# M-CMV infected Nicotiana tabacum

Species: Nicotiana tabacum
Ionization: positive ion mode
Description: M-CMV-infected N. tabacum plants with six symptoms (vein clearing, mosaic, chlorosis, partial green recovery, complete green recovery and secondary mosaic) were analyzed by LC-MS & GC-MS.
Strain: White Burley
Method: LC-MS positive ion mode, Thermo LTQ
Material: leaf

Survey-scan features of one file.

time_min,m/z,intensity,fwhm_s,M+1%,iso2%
5.14,652.2,3.6e5,2,37,-
5.14,657.5,3.1e5,2,26,-
5.14,303.3,2.4e5,2,-,-
5.14,305.3,2.1e5,2,28,-
5.14,343.4,1.9e5,2,25,-
5.14,345.4,1.8e5,4,27,-
5.14,673.5,8.4e4,2,41,-
5.16,612.3,1.3e5,2,40,13
5.17,640.2,2.1e6,2,29,7
5.17,645.5,1.5e6,2,33,9
5.17,828.6,1.1e5,6,52,-
5.17,713.1,9.6e4,3,51,-
5.17,701.6,8.1e4,3,42,-
5.19,345.4,1.9e5,2,-,-
5.19,287.3,1.3e5,4,-,-
5.19,699.6,7.9e4,3,51,-
5.19,328.2,1.2e5,4,23,-
5.21,591.6,6.9e5,2,46,10
5.21,687.5,6.8e5,2,35,14
5.21,682.3,2.5e5,2,39,-
5.21,244.2,9.4e4,2,19,-
5.21,370.2,7.7e4,3,28,-
5.22,980.2,1.1e5,2,57,-
5.23,654.3,3.5e6,2,30,7
5.23,659.5,1.9e6,2,31,9
5.23,457.2,1.4e5,2,21,-
5.23,727.2,1.1e5,2,43,-
5.24,324.5,7.9e6,2,22,3
5.24,323.6,1.5e6,2,-,-
5.24,346.4,1.1e6,2,22,3
5.24,647.4,7.2e5,2,37,9
5.24,669.4,3.3e5,2,49,-
5.24,322.6,1.8e5,2,-,-
5.24,377.4,1.2e5,2,-,-
5.24,668.5,1.0e5,2,-,-
5.24,343.4,1.0e5,2,-,-
5.24,376.6,8.7e4,2,-,-
5.24,378.1,7.8e4,2,-,-
5.25,345.5,2.8e5,3,-,-
5.25,856.6,4.2e5,3,49,-
5.25,296.3,1.2e5,2,-,-
5.26,729.6,2.3e5,2,30,14
5.26,607.6,1.4e5,4,42,13
5.26,235.3,8.5e4,2,27,-
5.27,701.5,7.8e5,2,40,9
5.27,340.3,5.7e5,2,24,4
5.27,696.2,3.6e5,2,37,15
5.27,339.6,1.9e5,4,-,-
5.27,671.6,1.1e5,2,40,-
5.27,666.2,9.8e4,2,57,-
5.27,249.3,9.1e4,2,-,-
5.29,338.5,7.0e5,4,-,-
5.29,86.8,1.9e5,35,-,-
5.29,360.3,5.4e5,2,20,5
5.29,365.3,2.2e5,2,30,12
5.29,675.5,1.2e5,2,39,13
5.31,743.5,2.0e5,2,36,-
5.31,996.7,1.3e5,3,57,17
5.31,858.7,8.9e4,6,53,-
5.32,255.4,8.4e5,2,18,3
5.32,220.3,2.0e5,2,20,-
5.32,277.3,1.7e5,2,-,-
5.32,555.2,7.8e4,2,-,-
5.32,279.2,3.6e6,3,16,3
5.32,301.3,6.4e5,3,21,-
5.32,579.0,6.2e5,3,27,11
5.32,509.5,4.2e5,2,30,-
5.32,327.3,1.4e5,2,31,-
5.32,578.3,9.0e4,3,-,-
5.33,504.2,3.2e5,1,30,6
5.33,293.3,1.6e5,2,29,-
5.34,96.0,1.6e5,4,-,-
5.34,289.3,1.3e5,2,-,-
5.34,271.4,1.1e5,2,-,-
5.34,205.2,9.0e4,4,22,-
5.36,399.4,1.2e5,2,-,-
5.38,404.1,1.1e5,3,22,10
5.39,288.4,9.2e4,2,-,-
5.39,767.5,9.1e4,3,56,-
5.39,404.3,8.0e4,3,31,15
5.39,699.7,1.6e6,2,38,10
5.40,694.3,6.2e5,2,38,15
5.40,295.3,1.8e5,2,27,-
5.40,751.7,1.5e5,2,43,-
5.40,511.6,1.1e5,1,40,-
5.40,712.2,9.3e4,2,-,-
5.41,717.6,8.6e5,2,38,25
5.41,965.9,1.2e5,6,78,24
5.41,712.5,1.1e5,2,-,-
5.41,506.3,8.3e4,2,-,-
5.41,289.3,3.8e6,2,24,4
5.41,329.4,2.0e6,2,17,3
5.41,635.1,1.5e6,2,40,-
5.41,271.3,1.3e6,2,22,8
5.41,559.5,3.7e5,2,39,-
5.41,303.4,2.4e5,2,-,-
5.41,577.6,1.4e5,2,-,-
5.41,960.6,9.0e4,4,52,-
5.42,324.1,1.1e6,1,20,4
5.42,306.3,3.1e5,2,31,-
